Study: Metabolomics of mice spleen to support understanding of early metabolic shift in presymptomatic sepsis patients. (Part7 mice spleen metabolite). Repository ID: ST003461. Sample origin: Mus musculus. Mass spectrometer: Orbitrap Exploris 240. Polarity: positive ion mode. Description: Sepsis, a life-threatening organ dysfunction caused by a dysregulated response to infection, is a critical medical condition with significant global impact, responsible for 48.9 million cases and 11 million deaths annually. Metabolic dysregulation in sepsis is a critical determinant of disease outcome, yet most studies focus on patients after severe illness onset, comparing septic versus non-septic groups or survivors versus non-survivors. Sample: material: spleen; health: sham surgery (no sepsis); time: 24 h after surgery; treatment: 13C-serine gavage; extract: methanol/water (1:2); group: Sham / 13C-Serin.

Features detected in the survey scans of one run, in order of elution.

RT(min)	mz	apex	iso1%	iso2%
9.18	467.205	3.1e5	-	-
9.19	336.311	2.2e6	21	-
9.19	443.205	2.0e6	22	-
9.19	421.223	1.2e6	18	-
9.19	416.268	1.1e6	22	-
9.19	319.284	9.2e5	17	-
9.19	459.179	7.9e5	21	-
9.19	427.267	5.4e5	25	-
9.19	326.378	4.1e5	-	-
9.20	291.253	1.1e6	20	-
9.20	308.280	6.2e5	15	-
9.20	352.306	5.6e5	19	-
9.20	335.279	5.5e5	20	-
9.21	396.332	4.2e5	20	-
9.21	746.510	3.5e5	-	-
9.21	255.232	3.1e5	-	-
9.21	746.668	2.8e5	-	-
9.22	273.185	1.4e6	21	-
9.23	746.719	2.8e5	-	-
9.24	709.334	3.1e5	-	-
9.24	746.562	2.8e5	-	-
9.25	571.418	2.6e6	31	-
9.25	183.174	2.4e6	10	-
9.25	359.243	2.0e6	20	-
9.25	292.248	1.5e6	19	-
9.25	394.280	1.3e6	21	-
9.25	579.404	5.8e5	-	-
9.25	318.244	5.6e5	-	-
9.25	95.085	5.2e5	-	-
9.25	306.264	4.9e5	-	-
9.25	574.449	4.5e5	-	-
9.25	301.218	4.3e5	-	-
9.25	323.200	4.2e5	-	-
9.25	201.185	3.7e5	-	-
9.25	372.347	3.4e5	-	-
9.26	313.178	2.5e6	17	6
9.26	109.101	5.1e5	-	-
9.26	415.209	3.9e5	-	-
9.26	468.308	3.3e5	-	-
9.27	465.249	1.1e6	26	-
9.27	487.231	1.1e6	28	-
9.27	363.311	6.7e5	-	-
9.27	310.238	4.6e5	-	-
9.27	385.293	4.2e5	-	-
9.27	503.205	4.0e5	-	-
9.27	746.614	3.0e5	-	-
9.28	268.227	1.2e6	17	-
9.28	191.179	1.0e6	12	-
9.28	233.190	3.6e5	-	-
9.30	97.076	1.3e6	-	-
9.31	373.306	6.4e5	24	-
9.34	429.319	5.5e5	24	-
9.34	531.258	4.8e5	22	-
9.35	387.274	5.8e5	21	-
9.37	542.324	4.0e5	-	-
9.41	427.267	2.7e6	24	5
9.41	422.311	1.8e6	26	-
9.41	405.285	7.1e5	24	-
9.42	548.346	1.5e6	26	-
9.43	397.272	4.6e5	-	-
9.43	271.190	4.3e5	-	-
9.44	359.316	2.6e6	-	-
9.44	376.342	9.0e5	22	-
9.44	697.432	4.0e5	85	-
9.44	344.226	3.3e5	-	-
9.45	371.327	1.3e6	22	-
9.45	341.305	7.5e5	-	-
9.46	675.419	6.7e5	72	-
9.47	653.406	9.8e5	63	-
9.48	512.416	2.4e6	29	6
9.48	592.373	1.2e6	29	9
9.48	631.393	1.2e6	70	-
9.49	609.380	1.5e6	69	-
9.50	587.366	1.9e6	68	-
9.50	615.456	2.7e5	-	-
9.51	258.243	9.4e5	17	-
9.53	565.353	2.2e6	62	-
9.54	403.233	2.4e6	25	-
9.54	556.442	1.3e6	32	-
9.54	425.215	1.0e6	24	-
9.54	636.399	9.9e5	32	-
9.54	107.070	9.9e5	-	-
9.54	329.159	8.4e5	-	-
9.54	572.437	2.9e5	-	-
9.54	269.209	2.7e5	-	-
9.55	543.340	2.4e6	69	-
9.55	484.384	3.8e5	-	-
9.55	528.411	3.4e5	-	-
9.55	264.253	2.8e5	-	-
9.56	521.327	2.4e6	63	-
9.57	499.314	2.0e6	63	-
9.57	494.324	1.3e6	25	-
9.57	291.253	1.1e6	15	-
9.57	680.425	7.8e5	37	-
9.57	600.468	5.7e5	36	-
9.57	308.280	4.7e5	-	-
9.57	396.332	4.2e5	23	-
9.57	352.306	4.0e5	-	-
9.57	440.358	3.9e5	-	-
9.57	335.279	3.9e5	-	-
9.58	284.331	6.4e5	20	-
9.58	433.274	4.3e5	-	-
9.59	477.301	1.7e6	61	-
9.59	330.337	5.9e5	-	-
9.59	936.568	5.0e5	54	-
9.60	285.206	1.4e6	19	-
9.60	455.288	1.0e6	53	-
9.60	892.542	8.0e5	54	14
9.60	724.451	4.4e5	-	-
9.61	325.199	1.8e6	19	-
9.62	848.516	1.2e6	44	14
9.65	804.490	1.4e6	48	16
9.65	422.311	1.2e6	27	-
9.66	760.463	1.4e6	49	14
9.66	405.285	8.4e5	22	-
9.66	375.290	4.8e5	42	-
9.67	309.204	2.0e6	-	-
9.67	203.128	1.5e6	11	-
9.67	217.143	1.4e6	14	-
9.67	185.117	9.2e5	-	-
9.67	231.159	8.3e5	-	-
9.68	716.437	1.3e6	45	-
9.68	397.304	3.9e5	46	-
9.69	672.411	1.0e6	45	10
9.71	628.384	9.0e5	37	-
9.71	310.208	3.1e5	-	-
9.72	318.264	6.1e5	17	-
9.72	584.358	5.3e5	-	-
9.73	372.347	4.5e5	-	-
9.73	540.332	3.6e5	-	-
9.74	444.362	3.5e5	-	-
9.81	227.201	2.9e5	-	-
9.90	343.332	7.1e5	22	-
9.91	87.079	5.7e5	-	-
9.94	285.242	3.4e5	-	-
9.96	568.340	8.8e5	40	-
9.97	463.131	1.2e6	45	26
9.97	480.157	3.6e5	43	28
9.97	371.101	3.4e5	31	-
9.97	445.120	3.1e5	36	-
9.97	223.064	2.8e5	-	-
10.02	566.322	6.3e5	28	-
10.03	402.358	1.9e6	23	-
10.03	542.322	2.9e5	-	-
10.04	272.258	1.4e6	19	-
10.04	353.230	3.5e5	-	-
10.04	294.240	2.8e5	-	-
10.15	228.232	1.1e6	14	-
10.18	299.258	7.5e5	21	-
10.19	313.274	4.6e5	22	-
10.25	261.242	5.5e5	-	-
10.27	363.172	7.8e5	23	-
10.27	385.154	4.3e5	-	-
10.28	194.115	4.8e5	-	-
10.30	283.263	3.5e5	24	-
10.34	544.340	1.1e6	27	-
10.39	520.340	7.4e5	25	-
10.45	471.236	5.1e5	19	-
10.46	364.342	5.0e5	21	-
10.46	371.101	4.9e5	31	-
10.46	444.299	3.5e5	-	-
10.46	449.254	2.9e5	-	-
10.50	228.232	4.5e5	-	-
10.57	600.468	4.9e5	33	-
10.59	488.325	9.2e5	23	-
10.59	408.368	6.9e5	24	-
10.59	556.442	5.4e5	36	-
10.59	515.263	3.3e5	25	-
10.60	379.238	4.5e5	30	-
10.63	325.235	1.3e6	18	-
10.63	172.133	8.3e5	-	-
10.64	194.115	6.2e5	-	-
10.64	303.253	6.0e5	-	-
10.64	285.242	5.1e5	21	-
10.67	424.363	3.6e5	-	-
10.71	452.395	7.5e5	32	-
10.71	532.351	7.5e5	31	-
10.72	688.521	2.9e5	43	-
10.74	683.424	4.8e5	69	-
10.75	644.494	3.9e5	38	-
10.78	661.411	4.7e5	80	-
10.80	639.398	7.3e5	62	-
10.83	496.421	8.3e5	26	-
10.83	617.385	7.7e5	75	-
10.83	512.416	5.3e5	-	-
10.83	576.378	3.7e5	26	-
10.84	468.389	5.2e5	-	-
10.85	336.326	3.1e5	-	-
10.87	595.372	8.7e5	79	-
10.90	573.358	9.1e5	67	-
10.92	368.425	3.6e5	-	-
10.93	551.345	1.0e6	70	-
10.93	699.267	3.2e5	-	-
10.94	540.447	4.1e5	32	-
10.95	399.358	5.0e5	21	-
10.96	529.332	8.6e5	61	-
10.97	660.308	9.0e5	-	-
10.98	678.338	4.6e5	-	-
10.99	732.547	3.2e5	42	-
11.01	507.319	5.7e5	82	-
